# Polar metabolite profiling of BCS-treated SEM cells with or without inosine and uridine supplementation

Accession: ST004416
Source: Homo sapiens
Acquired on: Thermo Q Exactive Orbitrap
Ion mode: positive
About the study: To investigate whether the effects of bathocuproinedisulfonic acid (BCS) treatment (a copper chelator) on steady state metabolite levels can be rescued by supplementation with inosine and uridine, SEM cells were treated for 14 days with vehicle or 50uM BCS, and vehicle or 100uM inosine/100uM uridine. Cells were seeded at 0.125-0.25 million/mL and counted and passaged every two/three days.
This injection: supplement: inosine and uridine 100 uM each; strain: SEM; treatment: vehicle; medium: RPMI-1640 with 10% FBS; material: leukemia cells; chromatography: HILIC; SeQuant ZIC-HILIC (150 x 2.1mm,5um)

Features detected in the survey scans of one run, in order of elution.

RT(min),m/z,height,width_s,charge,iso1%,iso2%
6.28,485.070,3.6e5,20,-,-,-
6.28,216.087,3.6e5,7,-,-,-
6.28,387.103,3.6e5,13,-,-,-
6.28,359.254,3.6e5,6,-,-,-
6.28,394.352,3.6e5,6,-,-,-
6.28,119.081,3.5e5,30,-,-,-
6.28,204.123,3.4e5,10,-,-,-
6.28,129.064,3.4e5,14,-,-,-
6.28,154.050,3.4e5,16,-,-,-
6.28,217.118,3.4e5,14,-,-,-
6.28,156.066,3.2e5,29,-,-,-
6.28,155.081,3.2e5,7,-,-,-
6.28,188.092,3.2e5,16,-,-,-
6.28,184.060,3.2e5,30,-,-,-
6.28,570.457,3.1e5,9,-,-,-
6.28,125.071,3.0e5,8,-,-,-
6.28,230.066,3.0e5,15,-,-,-
6.28,176.092,2.8e5,14,-,-,-
6.28,256.175,2.8e5,14,-,-,-
6.28,358.367,2.7e5,8,-,-,-
6.28,246.061,2.7e5,9,-,-,-
6.28,156.102,2.7e5,35,-,-,-
6.28,271.061,2.6e5,22,-,-,-
6.28,433.108,2.6e5,14,-,-,-
6.28,187.071,2.5e5,14,-,-,-
6.28,242.066,2.5e5,13,-,-,-
6.28,196.060,2.4e5,8,-,-,-
6.28,258.108,2.4e5,10,-,-,-
6.28,506.257,2.4e5,5,-,-,-
6.28,126.055,2.3e5,15,-,-,-
6.28,295.211,2.3e5,80,-,-,-
6.28,278.123,2.2e5,15,-,-,-
6.28,582.147,2.2e5,12,-,-,-
6.28,380.155,2.2e5,27,-,-,-
6.28,272.076,2.1e5,14,-,-,-
6.28,127.050,2.1e5,22,-,-,-
6.28,152.047,2.1e5,80,-,-,-
6.28,164.092,2.0e5,15,-,-,-
6.28,345.080,2.0e5,13,-,-,-
6.28,290.269,2.0e5,29,-,-,-
6.30,113.023,3.7e5,20,-,-,-
6.30,386.168,2.5e5,22,-,-,-
6.30,501.390,2.1e5,32,-,-,-
6.30,245.055,1.9e5,12,-,-,-
6.30,797.623,1.6e5,63,-,-,-
6.30,124.047,1.4e5,15,-,-,-
6.30,302.086,1.4e5,21,-,-,-
6.30,200.055,1.1e5,14,-,-,-
6.30,349.039,1.1e5,13,-,-,-
6.32,164.055,5.3e5,67,-,-,-
6.32,555.112,4.5e5,18,-,-,-
6.32,183.029,3.6e5,16,-,-,-
6.32,87.044,3.5e5,13,-,-,-
6.32,173.044,2.4e5,24,-,-,-
6.32,533.131,2.1e5,15,-,-,-
6.32,118.065,2.0e5,29,-,-,-
6.32,288.076,1.9e5,27,-,-,-
6.32,71.013,1.7e5,9,-,-,-
6.32,500.082,1.6e5,17,-,-,-
6.32,179.034,1.4e5,17,-,-,-
6.32,149.060,1.3e5,45,-,-,-
6.32,324.092,1.3e5,13,-,-,-
6.32,201.039,1.2e5,24,-,-,-
6.32,398.129,1.2e5,14,-,-,-
6.32,155.045,1.2e5,21,-,-,-
6.32,297.081,1.1e5,13,-,-,-
6.32,225.039,1.1e5,10,-,-,-
6.32,772.583,9.6e4,6,-,-,-
6.34,319.063,7.8e5,29,-,-,-
6.34,141.018,4.7e5,20,-,-,-
6.34,149.044,4.3e5,20,-,-,-
6.34,103.039,4.3e5,24,-,-,-
6.34,301.032,3.7e5,25,-,-,-
6.34,144.096,3.3e5,16,-,-,-
6.34,116.104,3.1e5,8,-,-,-
6.34,85.028,2.7e5,22,-,-,-
6.34,453.173,2.6e5,15,-,-,-
6.34,308.133,2.5e5,20,-,-,-
6.34,390.139,2.0e5,9,-,-,-
6.34,326.084,1.7e5,30,-,-,-
6.34,782.567,1.6e5,75,-,-,-
6.34,228.050,1.1e5,6,-,-,-
6.36,399.146,8.3e5,15,-,-,-
6.36,156.075,7.0e5,15,-,-,-
6.36,515.120,2.4e5,13,-,-,-
6.36,155.034,2.2e5,22,-,-,-
6.36,450.170,2.2e5,14,-,-,-
6.36,185.044,2.1e5,24,-,-,-
6.36,366.139,1.9e5,66,-,-,-
6.36,91.054,1.8e5,53,-,-,-
6.36,97.028,1.7e5,6,-,-,-
6.36,703.010,1.6e5,24,-,-,-
6.36,146.081,1.6e5,25,-,-,-
6.36,194.102,1.5e5,29,-,-,-
6.36,547.127,1.4e5,16,-,-,-
6.36,160.097,1.2e5,50,-,-,-
6.36,129.055,9.8e4,9,-,-,-
6.38,119.049,6.7e5,17,-,-,-
6.38,162.040,6.4e5,21,-,-,-
6.38,209.044,5.4e5,18,1,20,-
6.38,286.061,4.8e5,25,-,-,-
6.38,173.081,4.2e5,18,-,-,-
6.38,142.096,4.1e5,17,-,-,-
6.38,191.038,3.9e5,22,-,-,-
6.38,274.103,3.7e5,18,-,-,-
6.38,119.034,3.4e5,21,-,-,-
6.38,198.089,2.7e5,14,-,-,-
6.38,214.180,2.3e5,119,-,-,-
6.38,71.013,1.6e5,12,-,-,-
6.38,492.096,1.3e5,10,-,-,-
6.40,127.076,7.6e5,18,-,-,-
6.40,95.060,1.8e5,59,-,-,-
6.40,194.113,1.4e5,10,-,-,-
6.40,366.053,1.2e5,15,-,-,-
6.40,161.092,1.2e5,14,-,-,-
6.40,389.031,1.1e5,10,-,-,-
6.40,240.050,9.2e4,16,-,-,-
6.42,389.118,8.2e5,15,-,-,-
6.42,147.044,6.2e5,18,-,-,-
6.42,101.023,1.5e5,21,-,-,-
6.42,785.586,1.1e5,9,-,-,-
6.42,181.049,1.1e5,15,-,-,-
6.44,262.092,7.2e5,29,-,-,-
6.44,367.049,5.0e5,23,-,-,-
6.44,209.049,2.3e5,22,-,-,-
6.44,422.337,1.4e5,42,-,-,-
6.44,129.091,1.2e5,13,-,-,-
6.44,364.123,1.1e5,19,-,-,-
6.44,124.039,1.1e5,12,-,-,-
6.46,814.461,3.4e5,32,1,62,-
6.46,325.124,1.4e5,16,-,-,-
6.46,202.180,1.2e5,14,-,-,-
6.46,433.331,9.8e4,14,-,-,-
6.46,158.118,7.7e4,6,-,-,-
6.47,206.066,2.7e5,70,-,-,-
6.47,394.170,1.8e5,24,-,-,-
6.47,498.167,1.5e5,12,-,-,-
6.47,706.536,1.3e5,59,-,-,-
6.47,139.039,1.3e5,19,-,-,-
6.47,160.060,1.1e5,16,-,-,-
6.49,329.047,4.3e5,24,-,-,-
6.49,171.076,4.2e5,15,-,-,-
6.49,251.185,2.4e5,108,-,-,-
6.49,339.139,1.2e5,14,-,-,-
6.49,157.050,1.2e5,7,-,-,-
6.49,176.092,9.9e4,8,-,-,-
6.51,426.124,2.9e5,38,-,-,-
6.51,316.063,2.1e5,30,-,-,-
6.51,368.099,1.5e5,9,-,-,-
6.51,488.140,1.4e5,9,-,-,-
6.51,815.634,1.2e5,49,-,-,-
6.51,775.602,9.5e4,28,-,-,-
6.53,246.001,5.0e5,25,-,-,-
6.53,437.092,1.7e5,10,-,-,-
6.53,331.137,1.2e5,21,-,-,-
6.53,809.586,1.0e5,28,-,-,-
6.53,235.081,1.0e5,8,-,-,-
6.55,173.092,8.0e5,17,-,-,-
6.55,150.076,2.5e5,29,-,-,-
6.55,302.243,1.4e5,56,-,-,-
6.55,314.146,1.3e5,75,-,-,-
6.55,240.108,1.2e5,10,-,-,-
6.55,322.295,9.1e4,17,-,-,-
6.55,155.081,8.7e4,5,-,-,-
6.55,135.101,7.9e4,13,-,-,-
6.57,247.128,4.0e5,16,-,-,-
6.57,385.128,3.6e5,19,-,-,-
6.57,213.123,2.5e5,20,-,-,-
6.57,329.060,2.0e5,9,-,-,-
6.57,280.162,1.5e5,78,-,-,-
6.57,179.064,1.1e5,12,-,-,-
6.57,152.071,9.3e4,19,-,-,-
6.59,244.129,2.2e5,20,-,-,-
6.59,144.102,2.0e5,29,-,-,-
6.59,190.050,1.6e5,81,-,-,-
6.59,252.071,1.6e5,13,-,-,-
6.59,794.603,1.4e5,67,-,-,-
6.59,440.943,1.4e5,17,-,-,-
6.59,270.118,1.3e5,51,-,-,-
6.59,147.080,1.1e5,64,-,-,-
6.61,144.138,1.2e5,60,-,-,-
6.61,112.076,1.2e5,15,-,-,-
6.61,251.046,9.9e4,24,-,-,-
6.61,720.587,9.7e4,5,-,-,-
6.61,286.248,9.5e4,7,-,-,-
6.63,114.091,2.3e5,82,-,-,-
6.63,279.118,1.5e5,17,-,-,-
6.63,798.633,7.8e4,6,-,-,-
6.65,257.026,7.4e5,14,-,-,-
6.65,277.089,2.4e5,36,-,-,-
6.65,133.032,1.4e5,39,-,-,-
6.65,345.081,1.2e5,30,-,-,-
6.65,128.107,1.1e5,20,-,-,-
6.65,834.599,1.0e5,9,-,-,-
6.65,391.086,8.2e4,7,-,-,-
6.65,130.061,8.0e4,9,-,-,-
6.67,158.081,1.1e5,9,-,-,-
6.67,770.603,1.0e5,17,-,-,-
6.67,317.047,9.5e4,16,-,-,-
6.69,150.128,2.7e5,121,-,-,-
6.69,227.102,2.0e5,53,-,-,-
6.69,810.131,1.7e5,22,-,-,-
6.69,472.239,1.1e5,9,-,-,-
6.69,318.080,8.6e4,13,-,-,-
6.69,270.315,8.5e4,12,-,-,-
6.69,142.086,8.2e4,10,-,-,-
6.71,148.097,2.8e5,46,-,-,-
6.71,149.027,2.7e5,20,-,-,-
6.71,245.113,1.7e5,24,-,-,-
6.71,380.118,1.4e5,57,-,-,-
6.71,140.071,1.2e5,14,-,-,-
6.71,174.063,7.9e4,9,-,-,-
6.73,215.055,2.6e5,27,-,-,-
6.73,142.123,1.4e5,31,-,-,-
6.73,171.064,8.6e4,8,-,-,-
6.75,168.049,1.8e5,16,-,-,-
6.75,202.180,1.2e5,16,-,-,-
6.75,112.087,1.1e5,37,-,-,-
6.75,344.090,1.1e5,8,-,-,-
6.76,167.056,2.4e5,14,-,-,-
6.76,744.589,1.2e5,68,-,-,-
6.76,146.165,1.1e5,14,-,-,-
6.76,379.086,1.1e5,9,-,-,-
6.76,242.175,8.4e4,10,-,-,-
6.78,204.087,8.3e5,23,-,-,-
6.78,154.044,2.4e5,17,-,-,-
6.78,372.140,2.0e5,16,-,-,-
6.78,191.102,1.7e5,9,-,-,-
6.78,164.067,1.1e5,17,-,-,-
6.80,235.092,4.3e5,29,-,-,-
6.80,245.076,1.5e5,43,-,-,-
6.80,365.107,1.5e5,21,-,-,-
6.80,438.221,8.6e4,12,-,-,-
6.80,118.065,8.0e4,5,-,-,-
6.82,275.073,4.8e5,48,-,-,-
6.82,172.133,2.3e5,86,-,-,-
6.82,285.013,1.7e5,17,-,-,-
6.82,130.086,1.7e5,49,-,-,-
6.82,292.113,1.4e5,27,-,-,-
6.82,785.586,1.1e5,49,-,-,-
6.82,251.076,1.1e5,10,-,-,-
6.82,666.131,1.1e5,9,-,-,-
6.82,720.589,9.9e4,7,-,-,-
6.82,225.048,9.1e4,7,-,-,-
6.84,137.035,3.1e5,19,-,-,-
6.84,71.939,1.4e5,71,-,-,-
6.84,303.082,1.2e5,13,-,-,-
6.84,178.134,1.2e5,28,-,-,-
6.84,221.065,9.4e4,6,-,-,-
6.86,366.115,6.1e5,13,-,-,-
6.86,173.021,4.6e5,13,-,-,-
6.86,98.984,3.0e5,15,-,-,-
6.86,774.634,2.6e5,50,-,-,-
6.86,217.071,2.1e5,50,-,-,-
6.86,386.129,1.5e5,16,-,-,-
6.86,216.050,1.2e5,17,-,-,-
6.86,240.050,8.3e4,9,-,-,-
6.86,155.081,8.1e4,8,-,-,-
6.88,438.100,8.3e5,15,1,17,-
6.88,167.045,5.3e5,17,-,-,-
6.88,248.076,4.1e5,42,-,-,-
6.88,283.078,1.7e5,71,-,-,-
6.88,322.008,1.6e5,14,-,-,-
6.88,160.060,1.2e5,36,-,-,-
6.88,84.509,1.2e5,70,-,-,-
6.88,413.062,1.2e5,9,-,-,-
6.88,81.045,1.2e5,37,-,-,-
6.88,353.324,1.0e5,41,-,-,-
6.88,441.057,1.0e5,7,-,-,-
6.88,816.643,9.9e4,20,-,-,-
6.88,152.071,9.0e4,12,-,-,-
6.88,229.082,8.9e4,21,-,-,-
6.88,798.633,8.8e4,7,-,-,-
6.90,196.073,3.9e5,31,-,-,-
6.90,264.088,1.5e5,25,-,-,-
6.90,836.613,1.5e5,54,-,-,-
6.90,384.295,1.4e5,38,-,-,-
6.90,315.080,1.4e5,13,-,-,-
6.90,230.066,1.3e5,57,-,-,-
6.90,506.257,1.3e5,31,-,-,-
6.90,127.050,1.2e5,31,-,-,-
6.90,333.061,1.1e5,35,-,-,-
6.90,276.090,9.4e4,24,-,-,-
6.90,168.011,7.9e4,13,-,-,-
6.92,155.045,3.6e5,24,-,-,-
6.92,305.001,3.4e5,15,-,-,-
6.92,190.071,2.5e5,56,-,-,-
6.92,399.088,2.2e5,25,-,-,-
6.92,236.150,2.0e5,21,-,-,-
6.92,704.577,2.0e5,37,-,-,-
6.92,89.034,1.8e5,30,-,-,-
6.92,814.687,1.6e5,14,-,-,-
6.92,735.571,1.3e5,70,-,-,-
6.92,196.060,1.3e5,50,-,-,-
6.92,325.092,1.2e5,15,-,-,-
6.92,244.081,1.2e5,37,-,-,-
6.92,264.071,1.2e5,32,-,-,-
6.92,186.124,1.0e5,35,-,-,-
6.92,188.055,1.0e5,19,-,-,-
6.92,87.623,9.3e4,60,-,-,-
6.94,298.093,5.6e5,16,-,-,-
6.94,192.120,2.3e5,22,-,-,-
6.94,763.598,1.6e5,63,-,-,-
6.94,138.055,1.6e5,65,-,-,-
6.94,440.103,1.4e5,10,-,-,-
6.94,173.044,1.4e5,30,-,-,-
6.94,150.112,1.3e5,42,-,-,-
6.94,168.077,1.1e5,22,-,-,-
6.94,570.457,1.1e5,15,-,-,-
6.94,364.123,1.1e5,17,-,-,-
6.94,791.624,9.8e4,10,-,-,-
6.94,374.165,9.7e4,14,-,-,-
6.96,231.050,4.1e5,17,-,-,-
6.96,303.049,3.9e5,17,-,-,-
6.96,472.110,3.3e5,14,-,-,-
6.96,193.047,2.0e5,25,-,-,-
6.96,392.118,1.4e5,32,-,-,-
6.96,368.118,1.3e5,13,-,-,-
6.96,302.053,1.3e5,10,-,-,-
6.96,834.600,9.0e4,12,-,-,-
6.98,326.088,5.4e5,17,-,-,-
6.98,271.042,3.5e5,20,-,-,-
6.98,187.071,1.7e5,35,-,-,-
6.98,144.065,1.5e5,76,-,-,-
6.98,322.106,1.5e5,13,-,-,-
6.98,319.022,1.2e5,7,-,-,-
6.98,178.035,1.2e5,26,-,-,-
6.98,136.039,1.1e5,5,-,-,-
6.98,330.103,1.0e5,43,-,-,-
6.98,368.315,1.0e5,35,-,-,-
6.98,155.034,9.8e4,6,-,-,-
6.98,183.102,8.0e4,10,-,-,-
7.00,276.071,7.5e5,38,1,12,-
7.00,249.060,5.2e5,16,-,-,-
7.00,171.040,2.5e5,64,-,-,-
7.00,500.105,2.3e5,16,-,-,-
7.00,282.118,1.8e5,34,-,-,-
7.00,207.061,1.6e5,12,-,-,-
7.00,213.039,1.4e5,16,-,-,-
7.00,264.107,1.3e5,25,-,-,-
7.00,383.092,1.2e5,17,-,-,-
7.00,798.633,1.1e5,9,-,-,-
7.00,297.097,1.1e5,12,-,-,-
7.00,138.079,1.1e5,9,-,-,-
7.00,315.174,1.0e5,32,-,-,-
7.02,331.044,4.0e5,20,-,-,-
7.02,138.076,3.5e5,68,-,-,-
7.02,209.003,1.5e5,23,-,-,-
7.02,498.109,1.4e5,21,-,-,-
7.02,336.073,1.4e5,38,-,-,-
7.02,748.616,1.3e5,58,-,-,-
7.02,347.018,1.1e5,12,-,-,-
7.02,143.045,1.1e5,13,-,-,-
7.02,371.315,9.0e4,27,-,-,-
7.04,454.119,3.6e5,27,-,-,-
7.04,192.123,2.5e5,21,-,-,-
7.04,191.981,2.2e5,19,-,-,-
7.04,201.039,1.6e5,35,-,-,-
7.05,239.066,1.7e5,34,-,-,-
7.05,275.134,1.2e5,17,-,-,-
7.07,354.083,6.1e5,7,-,-,-
7.07,359.039,3.1e5,20,-,-,-
7.07,284.097,1.9e5,35,-,-,-
7.07,176.055,1.3e5,28,-,-,-
7.07,428.139,1.2e5,8,-,-,-
7.07,330.048,1.2e5,21,-,-,-
7.07,155.107,1.2e5,13,-,-,-
7.07,125.090,1.2e5,59,-,-,-
7.07,165.051,1.1e5,20,-,-,-
7.07,113.023,1.1e5,25,-,-,-
7.07,242.065,1.0e5,29,-,-,-
7.07,273.071,9.7e4,14,-,-,-
7.07,349.088,9.6e4,13,-,-,-
7.09,294.100,1.6e5,34,-,-,-
7.09,195.061,1.4e5,45,-,-,-
7.09,128.107,1.3e5,9,-,-,-
7.09,213.087,9.9e4,22,-,-,-
7.09,123.055,8.8e4,22,-,-,-
7.11,192.043,3.1e5,13,-,-,-
7.11,146.081,2.7e5,25,-,-,-
7.11,180.087,2.4e5,27,-,-,-
7.11,200.055,1.1e5,25,-,-,-
7.11,408.113,1.1e5,17,-,-,-
7.11,164.067,9.6e4,20,-,-,-
7.11,537.192,8.9e4,8,-,-,-
7.13,252.144,6.6e5,22,-,-,-
7.13,247.140,3.4e5,23,-,-,-
7.13,291.081,2.1e5,17,-,-,-
7.13,127.076,7.5e4,10,-,-,-
7.15,202.035,8.7e5,17,-,-,-
7.15,397.073,4.4e5,23,-,-,-
7.15,236.014,2.5e5,31,-,-,-
7.15,160.024,1.1e5,32,-,-,-
7.15,358.054,1.1e5,8,-,-,-
7.15,142.086,1.1e5,10,-,-,-
7.15,156.102,8.4e4,13,-,-,-
7.17,205.068,7.1e5,20,-,-,-
7.17,319.076,2.0e5,20,-,-,-
7.17,337.329,8.8e4,22,-,-,-
7.17,118.050,8.8e4,14,-,-,-
